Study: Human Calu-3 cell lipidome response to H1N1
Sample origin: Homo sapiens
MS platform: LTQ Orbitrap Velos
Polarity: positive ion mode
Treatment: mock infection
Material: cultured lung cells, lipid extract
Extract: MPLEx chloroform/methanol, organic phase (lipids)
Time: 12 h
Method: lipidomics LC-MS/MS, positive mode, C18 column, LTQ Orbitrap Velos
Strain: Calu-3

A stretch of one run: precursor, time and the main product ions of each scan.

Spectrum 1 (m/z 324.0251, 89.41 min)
s (>50%): 264.9246,263.9377
m (15-50%): 306.1643
w (<15%): 307.0931,305.2771

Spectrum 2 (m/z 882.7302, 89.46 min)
s (>50%): 823.6914,183.9799
m (15-50%): 864.6840,822.6416
w (<15%): 865.9338,824.7316,797.7499,699.0979,677.8831,616.4501

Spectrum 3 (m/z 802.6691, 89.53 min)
s (>50%): 183.9955
w (<15%): 785.9355,784.5009,759.6960,720.5671,545.5258

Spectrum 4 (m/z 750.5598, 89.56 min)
s (>50%): 184.0731
m (15-50%): 400.9965,185.0764
w (<15%): 399.9931,398.9954,316.9033,315.9028,314.9016,186.0777,95.0854

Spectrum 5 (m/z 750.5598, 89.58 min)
s (>50%): 750.5614
m (15-50%): 732.2842,691.9410,690.9728,689.9806,184.0242
w (<15%): 733.4270,707.5314,390.3118,361.4093

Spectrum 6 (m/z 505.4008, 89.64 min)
s (>50%): 487.3966,445.1635
m (15-50%): 496.8893,488.3588,447.1957
w (<15%): 469.4205,461.4233,459.3300,429.3192,417.4265

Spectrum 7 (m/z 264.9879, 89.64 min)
s (>50%): 264.9869,222.9766
m (15-50%): 224.9789,223.9782
w (<15%): 247.9719,221.9926

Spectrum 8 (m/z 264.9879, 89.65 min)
s (>50%): 247.2272
m (15-50%): 205.1322,191.0707
w (<15%): 248.1160,229.2329,219.1442,209.1497,207.1008,178.0669,177.1293

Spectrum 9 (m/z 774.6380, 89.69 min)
s (>50%): 183.9594
w (<15%): 757.5735,756.6908,731.6835,730.9512,717.8114,714.4580

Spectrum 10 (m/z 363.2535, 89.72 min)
s (>50%): 345.2208,303.0347,247.1092
m (15-50%): 346.1668,307.1906,305.0883,99.0976
w (<15%): 265.2234,195.1696,149.0775

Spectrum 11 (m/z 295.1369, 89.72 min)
s (>50%): 277.1974,224.9784,207.9731,207.0986,179.0265,178.9723,149.1321,123.0807,116.9682,95.0854

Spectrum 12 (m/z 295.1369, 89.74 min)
s (>50%): 277.1842
m (15-50%): 278.2095,253.2054,235.0713
w (<15%): 259.1990,251.1349,249.2223,237.0735,207.0844,179.0932
